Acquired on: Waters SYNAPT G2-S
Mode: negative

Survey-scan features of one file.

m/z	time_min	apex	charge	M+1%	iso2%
207.930	0.31	7.4e2	-	-	-
191.021	0.34	3.7e2	-	-	-
262.930	0.54	3.4e3	-	-	-
115.989	0.56	2.5e3	-	-	-
304.914	0.56	1.7e3	-	-	-
248.897	0.59	4.7e3	-	-	-
145.098	0.64	1.7e3	-	-	-
154.017	0.64	1.2e3	-	-	-
124.991	0.65	4.0e3	-	-	-
221.066	0.65	1.9e3	-	-	-
683.226	0.67	5.3e3	-	-	-
300.040	0.67	5.3e3	-	-	-
131.034	0.67	5.0e3	-	-	-
215.033	0.67	4.9e3	-	-	-
254.034	0.67	3.7e3	-	-	-
628.178	0.67	3.6e3	1	37	-
549.168	0.67	3.6e3	1	20	-
790.232	0.67	3.4e3	-	-	-
391.101	0.67	3.4e3	-	-	-
835.286	0.67	3.3e3	-	-	-
404.105	0.67	2.7e3	-	-	-
212.023	0.67	2.3e3	-	-	-
182.013	0.67	2.2e3	-	-	-
152.986	0.67	1.9e3	-	-	-
281.087	0.67	1.7e3	-	-	-
448.114	0.67	1.7e3	-	-	-
267.072	0.67	1.7e3	-	-	-
217.030	0.67	1.7e3	-	-	-
256.050	0.67	1.5e3	-	-	-
393.099	0.67	1.3e3	-	-	-
180.033	0.67	1.3e3	-	-	-
143.035	0.67	1.3e3	-	-	-
141.018	0.67	1.2e3	-	-	-
262.057	0.67	1.1e3	-	-	-
308.099	0.67	1.0e3	-	-	-
113.024	0.67	9.6e2	-	-	-
220.082	0.67	8.7e2	-	-	-
105.019	0.67	7.4e2	-	-	-
245.043	0.67	6.6e2	-	-	-
144.030	0.69	3.3e3	-	-	-
209.066	0.69	3.2e3	-	-	-
163.024	0.69	2.3e3	-	-	-
304.034	0.69	1.6e3	-	-	-
171.006	0.69	1.1e3	-	-	-
1105.310	0.69	9.8e2	-	-	-
126.019	0.69	6.9e2	-	-	-
259.013	0.69	6.3e2	-	-	-
190.017	0.69	3.5e2	-	-	-
111.020	0.71	4.1e3	-	-	-
648.201	0.71	2.3e3	-	-	-
270.063	0.71	2.1e3	-	-	-
747.270	0.71	1.7e3	-	-	-
240.019	0.71	1.4e3	-	-	-
119.034	0.71	1.4e3	-	-	-
225.051	0.71	1.2e3	-	-	-
253.050	0.71	1.1e3	-	-	-
242.078	0.71	9.6e2	-	-	-
317.074	0.72	2.7e3	-	-	-
241.980	0.72	2.7e3	-	-	-
106.980	0.72	2.4e3	-	-	-
103.003	0.72	1.8e3	-	-	-
291.066	0.72	1.3e3	-	-	-
194.997	0.72	1.3e3	-	-	-
281.046	0.72	1.0e3	-	-	-
211.001	0.72	9.7e2	-	-	-
220.003	0.72	9.0e2	-	-	-
116.035	0.72	8.4e2	-	-	-
280.013	0.72	6.3e2	-	-	-
284.045	0.72	6.0e2	-	-	-
325.079	0.72	3.7e2	-	-	-
159.029	0.74	4.7e3	-	-	-
322.045	0.74	4.3e3	-	-	-
663.132	0.74	3.8e3	1	29	-
258.025	0.74	3.7e3	-	-	-
246.005	0.74	2.3e3	-	-	-
208.028	0.74	1.4e3	-	-	-
162.023	0.74	1.4e3	-	-	-
243.018	0.74	1.3e3	-	-	-
226.019	0.74	1.3e3	-	-	-
157.013	0.74	1.3e3	-	-	-
234.992	0.74	1.2e3	-	-	-
163.061	0.74	1.2e3	-	-	-
367.029	0.74	1.0e3	-	-	-
236.023	0.74	9.2e2	-	-	-
314.019	0.74	8.5e2	-	-	-
181.017	0.74	7.2e2	-	-	-
213.006	0.74	5.2e2	-	-	-
420.012	0.74	3.9e2	-	-	-
252.055	0.77	2.6e3	-	-	-
857.244	0.77	1.2e3	-	-	-
268.050	0.77	1.1e3	-	-	-
925.240	0.77	8.3e2	-	-	-
232.045	0.77	7.0e2	-	-	-
195.029	0.77	4.5e2	-	-	-
255.233	0.77	4.4e2	-	-	-
424.049	0.79	5.7e3	-	-	-
235.041	0.79	3.6e3	-	-	-
1087.293	0.79	2.6e3	1	35	-
191.421	0.79	1.7e3	-	-	-
650.985	0.79	1.6e3	-	-	-
310.969	0.79	1.1e3	-	-	-
301.973	0.79	9.1e2	-	-	-
191.381	0.79	8.2e2	-	-	-
458.959	0.80	3.0e3	-	-	-
418.956	0.80	2.2e3	-	-	-
635.013	0.80	2.1e3	1	35	-
111.238	0.80	1.1e3	-	-	-
111.213	0.80	9.7e2	-	-	-
480.940	0.80	9.0e2	-	-	-
331.947	0.80	8.5e2	-	-	-
191.309	0.80	8.2e2	-	-	-
111.254	0.80	7.1e2	-	-	-
191.464	0.80	6.9e2	-	-	-
457.941	0.80	6.7e2	-	-	-
433.963	0.80	6.4e2	-	-	-
1114.337	0.80	5.3e2	-	-	-
283.962	0.80	4.9e2	-	-	-
345.964	0.80	4.2e2	-	-	-
417.945	0.80	3.2e2	-	-	-
442.985	0.82	4.5e3	-	-	-
473.914	0.82	1.3e3	-	-	-
613.024	0.82	1.0e3	-	-	-
391.970	0.82	8.7e2	-	-	-
191.285	0.82	6.9e2	-	-	-
597.046	0.82	5.1e2	-	-	-
332.951	0.82	3.7e2	-	-	-
495.080	0.84	3.8e3	1	29	-
451.089	0.84	1.7e3	-	-	-
224.024	0.85	5.5e3	-	-	-
489.073	0.85	2.5e3	-	-	-
271.058	0.85	2.3e3	-	-	-
290.088	0.85	2.2e3	-	-	-
103.040	0.85	1.6e3	-	-	-
435.090	0.85	1.5e3	-	-	-
251.078	0.85	1.4e3	-	-	-
346.071	0.85	1.3e3	-	-	-
348.088	0.85	1.3e3	-	-	-
389.013	0.85	1.2e3	-	-	-
200.056	0.85	1.2e3	-	-	-
314.100	0.85	1.0e3	-	-	-
206.972	0.85	1.0e3	-	-	-
341.109	0.85	9.2e2	-	-	-
184.985	0.85	6.5e2	-	-	-
145.014	0.87	5.5e3	-	-	-
187.072	0.87	3.5e3	-	-	-
690.211	0.87	2.9e3	-	-	-
373.039	0.87	2.3e3	-	-	-
156.030	0.87	2.3e3	-	-	-
195.051	0.87	1.6e3	-	-	-
158.046	0.87	1.1e3	-	-	-
359.048	0.87	1.1e3	-	-	-
112.040	0.87	9.3e2	-	-	-
260.970	0.87	4.7e2	-	-	-
150.970	0.87	3.3e2	-	-	-
210.044	0.89	5.7e3	-	-	-
174.040	0.89	3.8e3	-	-	-
127.040	0.89	2.9e3	-	-	-
313.115	0.89	1.4e3	-	-	-
216.051	0.89	1.2e3	-	-	-
182.997	0.89	1.2e3	-	-	-
207.014	0.89	8.9e2	-	-	-
647.140	0.89	7.0e2	-	-	-
390.036	0.89	6.1e2	-	-	-
266.032	0.89	5.6e2	-	-	-
301.057	0.89	4.6e2	-	-	-
305.082	0.89	4.6e2	-	-	-
146.046	0.89	4.2e2	-	-	-
329.088	0.91	5.3e3	-	-	-
124.040	0.91	4.6e3	-	-	-
389.109	0.91	4.3e3	-	-	-
160.061	0.91	3.3e3	-	-	-
268.050	0.91	2.7e3	-	-	-
191.001	0.91	2.5e3	-	-	-
218.013	0.91	2.3e3	-	-	-
165.019	0.91	2.1e3	-	-	-
206.049	0.91	2.1e3	-	-	-
135.030	0.91	1.8e3	-	-	-
190.072	0.91	1.8e3	-	-	-
168.981	0.91	1.5e3	-	-	-
130.050	0.91	1.5e3	-	-	-
284.045	0.91	1.5e3	-	-	-
141.019	0.91	1.5e3	-	-	-
367.034	0.91	1.4e3	-	-	-
279.018	0.91	1.3e3	-	-	-
317.052	0.91	1.2e3	1	29	-
131.035	0.91	1.2e3	-	-	-
173.057	0.91	1.1e3	-	-	-
194.013	0.91	8.8e2	-	-	-
200.986	0.91	8.2e2	-	-	-
220.029	0.91	8.0e2	-	-	-
266.035	0.91	7.4e2	-	-	-
244.028	0.91	7.3e2	-	-	-
142.051	0.91	6.1e2	-	-	-
186.040	0.91	4.6e2	-	-	-
247.003	0.92	5.2e3	-	-	-
244.976	0.92	2.9e3	-	-	-
610.062	0.92	2.8e3	1	18	-
236.971	0.92	1.2e3	-	-	-
133.050	0.92	8.8e2	-	-	-
335.063	0.92	5.6e2	-	-	-
